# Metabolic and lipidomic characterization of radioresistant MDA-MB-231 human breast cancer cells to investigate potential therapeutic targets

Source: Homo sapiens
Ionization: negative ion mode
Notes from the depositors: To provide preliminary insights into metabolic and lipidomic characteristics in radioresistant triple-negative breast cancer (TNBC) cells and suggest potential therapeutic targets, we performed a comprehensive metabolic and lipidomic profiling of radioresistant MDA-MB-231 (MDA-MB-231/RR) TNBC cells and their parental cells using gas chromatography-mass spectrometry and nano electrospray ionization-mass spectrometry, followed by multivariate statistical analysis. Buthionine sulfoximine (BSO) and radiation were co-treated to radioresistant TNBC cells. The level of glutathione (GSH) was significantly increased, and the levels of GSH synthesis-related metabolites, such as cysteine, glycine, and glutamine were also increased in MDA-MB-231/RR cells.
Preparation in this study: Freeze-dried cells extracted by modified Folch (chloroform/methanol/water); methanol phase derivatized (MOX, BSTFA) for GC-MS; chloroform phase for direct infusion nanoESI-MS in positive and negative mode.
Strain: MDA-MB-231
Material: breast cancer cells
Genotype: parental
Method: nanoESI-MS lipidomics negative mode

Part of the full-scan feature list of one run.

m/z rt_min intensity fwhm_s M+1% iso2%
747.6 0.63 6.4e3 2 - -
593.7 0.63 6.0e3 2 - -
806.8 0.63 3.3e3 6 - -
549.8 0.63 3.2e3 6 - -
633.0 0.63 3.1e3 8 - -
615.2 0.63 2.9e3 2 - -
837.6 0.63 2.7e3 6 - -
607.0 0.63 5.1e3 7 - -
758.1 0.63 4.7e3 9 - -
594.9 0.63 4.5e3 3 - -
761.8 0.63 3.7e3 4 - -
591.9 0.63 3.6e3 3 - -
632.1 0.63 3.6e3 1 - -
569.1 0.63 3.1e3 5 - -
630.5 0.63 2.7e3 6 - -
779.5 0.63 2.3e3 2 51 -
614.5 0.63 2.3e3 1 - -
588.3 0.64 4.7e3 5 - -
834.5 0.64 3.7e3 7 - -
557.8 0.64 3.5e3 1 - -
591.0 0.64 3.4e3 2 - -
634.7 0.64 2.4e3 6 - -
833.1 0.64 2.4e3 2 - -
1037.4 0.64 2.3e3 5 - -
813.3 0.64 2.3e3 3 - -
578.1 0.64 5.2e3 6 - -
632.7 0.64 3.2e3 4 - -
614.9 0.64 3.0e3 3 - -
628.3 0.64 2.3e3 2 - -
612.4 0.64 4.2e3 1 - -
624.1 0.64 2.5e3 8 - -
622.9 0.64 2.5e3 4 - -
1067.1 0.64 2.5e3 6 106 -
814.3 0.64 2.3e3 1 - -
613.6 0.64 3.1e3 5 - -
1039.7 0.64 2.8e3 9 - -
600.4 0.64 2.4e3 6 - -
511.3 0.64 5.3e3 1 - -
640.1 0.64 2.7e3 9 - -
721.6 0.64 2.4e3 3 - -
820.4 0.64 2.3e3 4 74 -
776.6 0.65 4.2e3 6 - -
551.2 0.65 3.8e3 5 - -
579.0 0.65 3.2e3 9 - -
626.2 0.65 2.6e3 14 - -
581.9 0.65 3.7e3 4 - -
783.9 0.65 3.6e3 15 - -
1064.5 0.65 2.9e3 11 - -
750.8 0.65 2.7e3 2 - -
1040.2 0.65 2.6e3 7 - -
630.2 0.65 2.4e3 5 - -
818.5 0.65 4.1e3 5 - -
758.9 0.65 4.0e3 12 - -
611.9 0.65 3.8e3 2 - -
805.6 0.65 3.6e3 1 - -
762.0 0.65 3.4e3 9 - -
862.6 0.65 3.3e3 6 - -
533.1 0.65 3.3e3 7 - -
1036.4 0.65 2.4e3 6 - -
857.7 0.65 2.3e3 2 - -
592.2 0.65 5.1e3 10 - -
606.8 0.65 4.8e3 2 - -
609.6 0.65 4.7e3 4 - -
558.3 0.65 4.7e3 5 - -
580.3 0.65 3.6e3 7 - -
576.3 0.65 3.5e3 6 - -
640.4 0.65 2.7e3 2 - -
783.0 0.65 2.7e3 2 - -
811.1 0.65 2.6e3 6 - -
861.3 0.65 2.3e3 1 - -
561.8 0.65 6.5e3 1 - -
863.7 0.65 6.3e3 5 - -
587.7 0.65 5.7e3 5 - -
582.5 0.65 5.5e3 6 - -
835.6 0.65 5.5e3 6 - -
831.4 0.65 4.1e3 4 - -
549.3 0.65 3.1e3 11 - -
1067.9 0.65 3.0e3 1 - -
883.5 0.65 2.7e3 7 83 -
791.4 0.65 2.6e3 6 - -
804.7 0.65 2.5e3 1 - -
835.8 0.66 5.2e3 3 - -
557.7 0.66 3.8e3 4 - -
888.6 0.66 3.8e3 7 - -
567.8 0.66 3.3e3 1 - -
552.0 0.66 3.0e3 3 - -
773.5 0.66 2.6e3 9 - -
909.6 0.66 2.6e3 5 - -
831.2 0.66 2.3e3 2 - -
599.3 0.66 2.3e3 6 - -
784.0 0.66 3.8e3 3 - -
833.7 0.66 3.1e3 4 - -
812.5 0.66 2.6e3 7 - -
789.5 0.66 6.3e3 4 - -
807.5 0.66 5.6e3 7 - -
889.7 0.66 3.6e3 2 - -
580.1 0.66 3.5e3 8 - -
833.8 0.66 3.3e3 18 - -
569.0 0.66 2.8e3 4 - -
722.6 0.66 2.7e3 4 - -
507.1 0.66 3.0e3 8 - -
888.9 0.66 2.8e3 2 - -
719.4 0.66 2.8e3 2 - -
596.9 0.66 2.7e3 3 - -
1067.6 0.66 2.5e3 5 - -
748.6 0.67 5.7e3 5 43 -
560.1 0.67 4.9e3 11 - -
588.5 0.67 4.3e3 3 - -
775.5 0.67 3.3e3 7 - -
591.5 0.67 3.0e3 2 - -
762.5 0.67 2.8e3 3 - -
792.4 0.67 2.5e3 5 75 -
1060.5 0.67 2.3e3 4 - -
606.9 0.67 6.1e3 7 - -
886.8 0.67 5.1e3 2 - -
538.5 0.67 3.8e3 2 - -
832.1 0.67 3.3e3 15 - -
774.5 0.67 3.2e3 7 - -
759.6 0.67 5.7e3 6 - -
888.6 0.67 4.7e3 6 - -
590.1 0.67 4.3e3 14 - -
614.2 0.67 3.4e3 5 - -
579.5 0.67 2.8e3 3 - -
635.0 0.67 2.5e3 9 - -
635.0 0.67 2.5e3 13 - -
721.5 0.67 2.4e3 6 - -
808.2 0.67 5.0e3 3 - -
718.6 0.67 3.8e3 2 - -
816.4 0.67 2.4e3 8 - -
863.2 0.67 2.4e3 2 - -
761.3 0.67 5.9e3 11 - -
577.6 0.67 3.9e3 5 - -
534.1 0.67 3.1e3 1 - -
1068.2 0.67 3.0e3 2 - -
766.5 0.67 2.3e3 11 - -
863.6 0.68 6.4e3 10 - -
807.7 0.68 5.7e3 17 - -
556.6 0.68 4.2e3 4 - -
550.1 0.68 3.9e3 10 - -
719.6 0.68 3.4e3 9 - -
579.0 0.68 3.3e3 12 - -
600.1 0.68 3.2e3 9 - -
773.6 0.68 3.1e3 11 - -
568.4 0.68 5.2e3 3 - -
758.4 0.68 3.9e3 2 - -
883.6 0.68 3.5e3 11 - -
831.8 0.68 3.4e3 15 - -
783.7 0.68 3.0e3 5 - -
783.4 0.68 2.8e3 5 - -
622.1 0.68 2.3e3 15 - -
607.2 0.68 5.3e3 1 - -
612.8 0.68 4.6e3 13 - -
790.4 0.68 4.5e3 6 34 -
591.2 0.68 4.1e3 7 - -
1064.4 0.68 2.8e3 11 - -
859.6 0.68 2.4e3 5 - -
511.1 0.68 6.3e3 6 - -
836.6 0.68 5.0e3 4 - -
567.2 0.68 4.9e3 10 - -
559.6 0.68 4.4e3 2 - -
805.4 0.68 3.4e3 7 - -
617.3 0.68 3.3e3 4 - -
750.6 0.68 2.6e3 3 - -
576.9 0.68 2.4e3 3 - -
819.1 0.68 2.4e3 3 - -
635.1 0.68 2.3e3 2 - -
588.8 0.68 3.7e3 5 - -
597.0 0.68 2.9e3 5 - -
764.6 0.68 2.5e3 6 - -
624.7 0.68 2.4e3 1 - -
611.1 0.69 6.3e3 10 - -
775.7 0.69 3.5e3 2 - -
834.6 0.69 3.4e3 4 - -
568.1 0.69 6.0e3 6 - -
613.2 0.69 3.4e3 4 - -
889.6 0.69 3.0e3 3 - -
774.7 0.69 2.9e3 1 - -
1066.6 0.69 2.8e3 7 - -
623.8 0.69 2.7e3 10 - -
777.6 0.69 2.6e3 4 - -
605.9 0.69 2.5e3 6 - -
819.5 0.69 3.1e3 10 - -
553.2 0.69 2.4e3 15 - -
588.2 0.69 5.0e3 7 - -
836.5 0.69 4.5e3 3 - -
535.7 0.69 4.4e3 1 - -
580.2 0.69 3.9e3 10 - -
816.5 0.69 3.2e3 2 62 -
577.2 0.69 3.1e3 8 - -
506.9 0.69 2.7e3 3 - -
1064.1 0.69 2.4e3 2 - -
620.6 0.69 2.3e3 14 - -
639.2 0.69 2.3e3 7 - -
551.2 0.70 4.2e3 9 - -
719.6 0.70 3.6e3 4 55 -
809.8 0.70 3.5e3 22 - -
833.5 0.70 2.9e3 14 - -
642.1 0.70 2.7e3 5 - -
831.9 0.70 2.6e3 9 - -
745.6 0.70 2.5e3 6 - -
